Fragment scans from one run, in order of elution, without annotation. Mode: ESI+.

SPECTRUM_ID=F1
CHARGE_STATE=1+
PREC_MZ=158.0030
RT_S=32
#m/z (Th)	rel. int.
158.0027	0.03
125.0026	1.00
106.9922	0.93
97.0080	0.56
78.9976	0.24
$$$$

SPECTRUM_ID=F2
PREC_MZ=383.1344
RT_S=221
#m/z (Th)	rel. int.
383.1393	0.74
366.1639	0.63
366.1163	0.59
365.1251	1.00
348.1492	0.38
348.1115	0.66
347.1547	0.43
347.1120	0.76
337.1327	0.63
329.1031	0.40
320.1158	0.39
319.1198	0.91
305.1044	0.37
301.1447	0.41
301.1081	0.78
291.1249	0.38
273.1131	0.65
259.0961	0.50
257.1181	0.39
255.1019	0.50
245.1177	0.40
231.1013	0.50
229.1220	0.44
227.1069	0.54
211.1121	0.39
203.1066	0.37
185.0962	0.42
173.0964	0.46
$$$$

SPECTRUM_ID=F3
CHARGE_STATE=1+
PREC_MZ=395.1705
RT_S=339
#m/z (Th)	rel. int.
395.1681	0.95
378.1585	0.49
377.1588	1.00
360.1497	0.42
359.1489	0.98
349.1648	0.47
341.1382	0.40
331.1542	0.99
317.1388	0.40
313.1436	0.83
303.1599	0.34
299.1282	0.33
289.1440	0.32
285.1487	0.58
271.1331	0.53
267.1384	0.38
253.1227	0.35
243.1378	0.42
229.1224	0.41
215.1072	0.37
211.1119	0.33
203.1061	0.34
187.1118	0.33
173.0963	0.33
171.1168	0.34
157.1013	0.34
107.0860	0.35
93.0704	0.34
$$$$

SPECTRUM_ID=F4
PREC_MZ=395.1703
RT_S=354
#m/z (Th)	rel. int.
395.1669	0.84
378.1599	0.56
377.1580	1.00
360.1510	0.53
359.1486	0.79
349.1654	0.41
341.1385	0.39
331.1540	0.87
317.1386	0.47
313.1433	0.74
303.1599	0.36
285.1486	0.68
271.1329	0.46
257.1538	0.36
243.1376	0.44
229.1228	0.40
225.1277	0.37
215.1072	0.35
171.1166	0.36
161.0962	0.40
157.1015	0.40
145.1013	0.34
135.0807	0.36
123.0806	0.36
119.0860	0.39
109.0652	0.34
107.0860	0.38
105.0702	0.35
$$$$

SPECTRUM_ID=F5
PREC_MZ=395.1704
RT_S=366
#m/z (Th)	rel. int.
395.1673	0.94
378.1579	0.60
377.1577	1.00
360.1520	0.53
359.1494	0.82
349.1644	0.63
331.1544	0.85
317.1387	0.46
313.1439	0.66
303.1595	0.52
299.1287	0.41
289.1438	0.36
285.1489	0.60
271.1335	0.62
243.1381	0.47
229.1226	0.50
225.1281	0.43
215.1072	0.37
201.1276	0.39
173.0962	0.37
171.1169	0.42
163.0755	0.37
157.1010	0.36
135.0804	0.46
133.1012	0.36
119.0856	0.44
109.0651	0.44
107.0859	0.42
$$$$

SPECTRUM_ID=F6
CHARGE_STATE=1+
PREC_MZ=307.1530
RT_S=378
#m/z (Th)	rel. int.
307.1519	1.00
289.1809	0.09
289.1432	0.15
271.1706	0.06
271.1330	0.07
261.1487	0.13
249.1103	0.07
247.1315	0.06
243.1381	0.12
229.1220	0.06
215.1070	0.06
201.1273	0.09
189.1275	0.06
187.1120	0.08
177.0897	0.08
173.1327	0.07
173.0962	0.08
171.1168	0.07
159.1171	0.08
157.1013	0.06
145.1012	0.07
135.0803	0.06
133.1012	0.05
119.0857	0.07
107.0859	0.06
105.0703	0.05
97.0653	0.06
81.0705	0.05
$$$$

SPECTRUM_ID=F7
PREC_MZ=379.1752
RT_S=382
#m/z (Th)	rel. int.
379.1746	1.00
362.1653	0.22
361.2452	0.39
361.1650	0.49
344.1561	0.16
343.1544	0.33
333.1700	0.31
319.1546	0.16
315.1596	0.45
301.1437	0.23
297.1488	0.24
287.1644	0.20
283.1066	0.17
273.1487	0.22
269.1539	0.24
255.1384	0.27
227.1427	0.17
199.1124	0.16
185.1327	0.17
173.0963	0.16
171.1170	0.18
157.1013	0.16
145.1011	0.16
135.0805	0.15
119.0859	0.17
109.0652	0.17
107.0860	0.18
93.0703	0.16
$$$$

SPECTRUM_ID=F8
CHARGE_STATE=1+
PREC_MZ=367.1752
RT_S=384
#m/z (Th)	rel. int.
367.1737	0.53
350.1657	0.94
349.1652	0.91
332.1568	0.74
331.1539	0.81
321.1696	0.51
313.1432	0.46
304.1611	0.49
303.1593	1.00
289.1436	0.46
285.1487	0.86
271.1333	0.40
261.1485	0.39
257.1538	0.59
257.1174	0.39
243.1379	0.55
229.1227	0.47
225.1279	0.40
215.1074	0.41
175.1120	0.44
157.1012	0.45
145.1012	0.47
135.0806	0.39
133.1013	0.45
121.1015	0.40
119.0858	0.44
109.0652	0.42
107.0860	0.47
$$$$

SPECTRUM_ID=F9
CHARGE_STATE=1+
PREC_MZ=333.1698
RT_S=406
#m/z (Th)	rel. int.
333.1680	1.00
315.1948	0.20
315.1576	0.65
315.1199	0.24
297.1469	0.25
287.1628	0.50
287.1263	0.26
273.1473	0.23
269.1523	0.42
269.1163	0.24
255.1373	0.23
241.1587	0.20
227.1433	0.28
213.1275	0.21
203.1058	0.19
199.1118	0.21
187.1116	0.24
185.0961	0.20
173.0962	0.19
171.1171	0.22
161.0963	0.22
159.1171	0.21
157.1013	0.28
145.1012	0.21
135.0805	0.22
119.0859	0.25
107.0859	0.22
93.0704	0.19
$$$$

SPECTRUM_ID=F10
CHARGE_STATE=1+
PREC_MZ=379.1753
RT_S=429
#m/z (Th)	rel. int.
379.1710	0.82
362.1671	0.50
361.2019	0.33
361.1644	0.79
347.1070	0.53
344.1569	0.42
343.1915	0.38
343.1535	0.59
333.1697	0.50
319.1542	0.43
315.1959	0.38
315.1592	0.70
287.0848	1.00
273.1487	0.34
269.1540	0.42
255.1382	0.38
213.1272	0.34
171.1168	0.34
157.1013	0.37
145.1012	0.31
133.1011	0.40
119.0858	0.41
109.0653	0.34
107.0860	0.39
105.0705	0.34
95.0862	0.34
93.0702	0.31
81.0706	0.31
$$$$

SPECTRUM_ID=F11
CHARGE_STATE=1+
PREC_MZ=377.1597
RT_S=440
#m/z (Th)	rel. int.
377.1573	1.00
359.1859	0.77
359.1478	0.46
341.1753	0.50
331.1544	0.33
313.1802	0.43
313.1436	0.28
299.1649	0.28
295.1700	0.34
271.1694	0.29
229.1221	0.28
187.1116	0.30
173.0960	0.28
171.1170	0.28
165.1106	0.39
164.1070	0.50
157.1012	0.32
149.0964	0.28
147.0803	0.32
137.0600	0.28
135.0805	0.28
133.1012	0.28
121.1014	0.34
119.0860	0.36
109.0652	0.31
107.0861	0.36
93.0704	0.28
81.0704	0.29
$$$$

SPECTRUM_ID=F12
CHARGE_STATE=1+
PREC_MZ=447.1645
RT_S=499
#m/z (Th)	rel. int.
447.1634	1.00
429.2276	0.12
237.0026	0.21
187.1119	0.14
171.1171	0.13
161.0966	0.12
159.1172	0.14
159.0807	0.12
157.1016	0.13
151.0756	0.12
149.0967	0.12
147.1172	0.12
147.0808	0.12
145.1014	0.18
135.0806	0.13
133.1011	0.17
131.0858	0.12
123.0808	0.15
121.1018	0.17
119.0859	0.19
109.1017	0.15
109.0649	0.19
107.0859	0.22
105.0703	0.17
95.0861	0.18
95.0499	0.16
93.0703	0.15
81.0705	0.12
$$$$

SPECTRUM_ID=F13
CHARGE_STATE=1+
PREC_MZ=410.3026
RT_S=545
#m/z (Th)	rel. int.
410.3029	0.61
392.2923	0.15
168.0784	1.00
150.0677	0.02
109.0052	0.03
$$$$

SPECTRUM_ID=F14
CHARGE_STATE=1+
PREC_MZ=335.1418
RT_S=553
#m/z (Th)	rel. int.
317.2111	0.59
317.1745	0.62
317.1327	0.84
303.1591	0.52
299.2000	0.47
299.1642	0.43
275.1645	0.41
275.1216	0.95
271.1695	0.52
262.0896	0.73
245.1536	0.61
235.0901	1.00
213.1276	0.42
159.1169	0.53
147.1171	0.38
145.1016	0.45
139.0755	0.59
133.1013	0.42
123.0808	0.42
121.1014	0.45
119.0858	0.53
111.0808	0.49
109.1017	0.44
107.0859	0.57
95.0860	0.47
95.0497	0.38
93.0704	0.49
81.0707	0.42
$$$$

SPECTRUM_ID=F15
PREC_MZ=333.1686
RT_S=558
#m/z (Th)	rel. int.
333.1680	1.00
315.1960	0.42
315.1591	0.29
297.1852	0.20
287.2008	0.19
277.1435	0.20
273.1852	0.28
259.1331	0.22
255.1742	0.17
241.1222	0.16
217.1221	0.18
213.1280	0.16
199.1116	0.19
185.1325	0.19
173.1325	0.17
171.1168	0.22
161.0960	0.15
159.1169	0.27
157.1012	0.25
145.1012	0.21
133.1013	0.21
121.1015	0.20
119.0857	0.21
109.1016	0.18
107.0859	0.23
95.0860	0.17
93.0703	0.17
81.0705	0.16
$$$$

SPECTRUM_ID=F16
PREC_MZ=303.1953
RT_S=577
#m/z (Th)	rel. int.
303.1953	1.00
285.2424	0.27
285.1848	0.52
285.1484	0.29
257.1901	0.22
257.1538	0.25
243.1380	0.29
201.1276	0.18
187.1121	0.16
173.0964	0.16
171.1172	0.16
161.0959	0.16
159.1168	0.19
157.1014	0.17
151.0755	0.17
147.1168	0.19
145.1012	0.23
133.1013	0.23
123.0807	0.19
121.1015	0.18
119.0858	0.23
109.1015	0.29
107.0859	0.31
105.0703	0.17
95.0860	0.43
93.0705	0.21
84.0814	0.34
81.0705	0.30
$$$$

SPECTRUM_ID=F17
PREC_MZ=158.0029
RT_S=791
#m/z (Th)	rel. int.
158.0023	0.03
148.0183	0.03
141.1388	0.03
130.0082	0.04
129.9792	0.03
125.0028	1.00
111.9688	0.04
106.9924	0.92
98.0970	0.08
97.0081	0.59
78.9977	0.23
$$$$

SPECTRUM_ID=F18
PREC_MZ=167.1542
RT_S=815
#m/z (Th)	rel. int.
167.1543	0.35
143.9969	0.06
125.9864	0.03
120.9811	0.16
102.9707	0.26
84.9603	1.00
$$$$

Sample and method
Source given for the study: environmental samples
Instrument: Q Exactive
Preparation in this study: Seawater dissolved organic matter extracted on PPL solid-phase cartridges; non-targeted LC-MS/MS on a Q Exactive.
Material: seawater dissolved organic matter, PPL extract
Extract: PPL solid-phase extraction
Setting: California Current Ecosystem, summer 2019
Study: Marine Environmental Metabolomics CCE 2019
